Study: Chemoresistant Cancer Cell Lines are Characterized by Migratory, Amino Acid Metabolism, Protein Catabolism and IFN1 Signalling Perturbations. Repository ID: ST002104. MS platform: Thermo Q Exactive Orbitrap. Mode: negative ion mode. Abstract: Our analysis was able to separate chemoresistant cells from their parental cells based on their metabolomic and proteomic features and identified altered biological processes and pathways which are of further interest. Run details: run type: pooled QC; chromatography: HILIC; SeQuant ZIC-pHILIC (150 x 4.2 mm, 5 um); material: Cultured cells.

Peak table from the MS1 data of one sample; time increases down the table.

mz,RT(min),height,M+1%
232.8828,18.83,1.7e6,-
234.8713,18.83,1.3e6,-
372.7832,18.83,1.2e6,-
270.8383,18.83,1.2e6,-
194.9272,18.83,1.2e6,-
381.6989,18.83,1.2e6,-
308.7940,18.83,1.0e6,-
98.9556,18.83,1.0e6,-
107.9338,18.83,9.3e5,-
136.9134,18.83,8.9e5,-
174.9078,18.83,6.8e5,-
256.8536,18.83,6.6e5,-
328.7933,18.83,5.3e5,-
310.7919,18.83,4.4e5,-
422.0865,18.84,1.0e6,16
118.9417,18.84,7.2e5,-
474.6278,18.84,3.7e5,-
385.6949,18.86,2.1e6,-
114.0557,18.86,3.9e5,-
90.0275,18.87,5.3e5,-
304.0780,18.92,7.1e5,-
225.1604,19.00,2.4e6,-
387.6929,19.06,8.9e5,-
383.6969,19.13,2.4e6,-
298.7603,19.18,2.5e6,-
739.4959,19.18,5.7e5,-
118.8967,19.19,1.3e6,-
452.3311,19.19,5.6e5,-
216.7951,19.27,4.3e5,-
94.9803,19.32,2.0e6,-
185.8679,19.32,1.8e6,-
212.7999,19.32,4.2e5,-
94.9803,19.36,2.2e6,-
236.7585,19.36,1.6e6,-
214.7976,19.36,6.6e5,-
96.9694,19.44,1.3e6,-
616.9811,19.65,6.0e5,22
289.0095,19.65,5.4e5,-
105.9356,19.67,1.6e6,-
96.9694,19.67,1.4e6,-
90.9711,19.79,4.6e5,-
94.9803,19.82,2.1e6,-
96.9694,19.87,1.5e6,-
100.9853,19.88,1.2e6,-
94.9803,19.91,2.0e6,-
204.9128,19.98,3.9e5,-
94.9804,20.05,2.0e6,-
96.9694,20.07,1.4e6,-
100.9853,20.07,1.3e6,-
96.9694,20.19,1.4e6,-
358.0179,20.19,9.1e5,15
240.0510,20.21,2.9e6,-
342.0436,20.21,2.7e6,13
216.0509,20.21,2.4e6,11
284.0407,20.21,1.5e6,12
663.1124,20.21,9.5e5,25
110.0246,20.21,8.2e5,-
111.0083,20.21,7.3e5,-
679.0843,20.21,3.7e5,26
417.9601,20.22,1.7e6,15
418.0382,20.22,7.1e5,12
196.0611,20.22,5.0e5,-
172.0612,20.22,4.3e5,-
128.5271,20.22,4.1e5,-
703.0511,20.22,4.0e5,35
381.9796,20.22,4.0e5,-
146.0455,20.24,6.4e5,-
364.0262,20.27,3.9e5,-
96.9694,20.36,1.4e6,-
90.9711,20.38,6.4e5,-
96.9353,20.38,5.0e5,-
100.9853,20.41,1.2e6,-
90.9711,20.47,5.3e5,-
216.9808,20.47,4.5e5,13
234.7610,20.55,3.2e6,-
90.9711,20.55,6.2e5,-
100.9853,20.56,1.2e6,-
100.9853,20.62,1.1e6,-
96.9694,20.64,1.6e6,-
90.9711,20.70,6.4e5,-
96.9694,20.83,1.7e6,-
156.9429,20.83,4.2e5,-
96.9694,20.89,1.9e6,-
90.9711,20.95,6.6e5,-
96.9693,21.12,2.0e6,-
100.9853,21.14,9.6e5,-
131.0823,21.15,3.3e6,6
96.9693,21.17,2.0e6,-
94.9803,21.17,1.8e6,-
514.3266,21.17,4.8e5,25
90.9711,21.18,6.8e5,-
96.9693,21.32,2.1e6,-
100.9853,21.37,9.8e5,-
90.9711,21.42,7.5e5,-
105.9356,21.49,8.7e5,-
96.9694,21.53,2.2e6,-
90.0281,21.64,3.8e5,-
96.9694,21.68,2.4e6,-
94.9804,21.70,1.7e6,-
100.9853,21.75,9.5e5,-
513.3281,21.78,8.1e5,-
451.3277,21.82,1.2e6,25
313.1851,21.82,4.1e5,-
265.0566,21.84,6.6e5,-
185.0903,21.84,4.9e5,-
487.3046,21.84,4.6e5,-
244.9939,21.84,4.0e5,-
105.9356,21.85,9.4e5,-
514.3265,21.85,5.3e5,26
242.9962,21.85,5.0e5,-
371.2178,21.87,7.5e5,23
219.0658,21.87,4.0e5,-
94.9804,22.01,1.8e6,-
96.9693,22.07,3.0e6,-
100.9853,22.07,8.5e5,-
90.9711,22.20,6.1e5,-
100.9853,22.21,7.8e5,-
96.9694,22.24,2.8e6,-
105.9356,22.29,8.2e5,-
90.0275,22.29,4.1e5,-
100.9854,22.31,7.7e5,-
96.9694,22.51,2.8e6,-
105.9356,22.62,7.4e5,-
100.9853,22.76,7.7e5,-
90.9711,22.76,6.2e5,-
96.9693,22.95,2.4e6,-
94.9804,22.95,1.6e6,-
96.9693,23.05,2.4e6,-
105.9356,23.05,7.9e5,-
90.9711,23.05,6.0e5,-
271.0808,23.08,7.0e5,11
174.1008,23.12,4.3e5,-
183.1123,23.14,6.0e5,-
369.1972,23.14,5.4e5,18
521.3262,23.14,3.9e5,25
131.0823,23.15,2.6e6,7
347.2152,23.15,1.3e6,17
195.0859,23.15,8.0e5,6
90.9710,23.15,5.2e5,-
229.0614,23.15,3.9e5,9
105.9356,23.22,7.0e5,-
96.9693,23.23,2.3e6,-
101.0241,23.23,3.9e5,-
90.9711,23.28,5.5e5,-
96.9693,23.34,2.4e6,-
105.9356,23.34,7.4e5,-
94.9927,23.36,4.5e5,-
90.9711,23.80,6.5e5,-
100.9853,23.83,6.9e5,-
96.9694,24.10,2.1e6,-
230.7658,24.10,1.2e6,-
232.7634,24.11,2.2e6,-
234.7610,24.11,1.6e6,-
236.7585,24.11,5.8e5,-
105.9356,24.21,6.0e5,-
105.9356,24.29,6.1e5,-
96.9694,24.30,2.0e6,-
90.9711,24.32,6.3e5,-
94.9804,24.44,1.3e6,-
96.9694,24.47,2.0e6,-
100.9853,24.49,6.0e5,-
90.9711,24.60,6.1e5,-
100.9853,24.68,6.2e5,-
94.9804,24.78,1.2e6,-
94.9928,24.78,6.2e5,-
105.9356,24.92,5.9e5,-
100.9853,25.04,5.7e5,-
100.9853,25.16,5.9e5,-
105.9356,25.16,5.4e5,-
90.9711,25.22,6.1e5,-
105.9356,25.30,5.6e5,-
96.9694,25.35,1.5e6,-
90.9711,25.44,6.8e5,-
100.9853,25.51,5.6e5,-
90.9711,25.54,6.2e5,-
100.9853,25.63,6.0e5,-
105.9356,25.65,5.3e5,-
90.9711,25.74,6.9e5,-
118.9333,25.76,6.0e5,-
94.9804,25.79,1.0e6,-
100.9853,25.79,5.8e5,-
90.9711,25.89,6.7e5,-
96.9694,26.03,8.8e5,-
105.9356,26.08,4.9e5,-
90.9711,26.11,7.1e5,-
105.9356,26.16,5.2e5,-
90.9711,26.33,6.5e5,-
90.9711,26.41,6.9e5,-
105.9356,26.43,5.3e5,-
90.9711,26.51,6.7e5,-
105.9356,26.62,5.5e5,-
100.9853,26.68,6.0e5,-
90.9711,26.70,6.7e5,-
105.9357,26.84,5.6e5,-
100.9853,26.89,6.0e5,-
94.9804,26.94,1.3e6,-
221.8001,26.98,3.3e6,-
225.7954,26.98,2.6e6,-
136.8625,26.98,2.0e6,-
168.8359,27.00,3.5e6,-
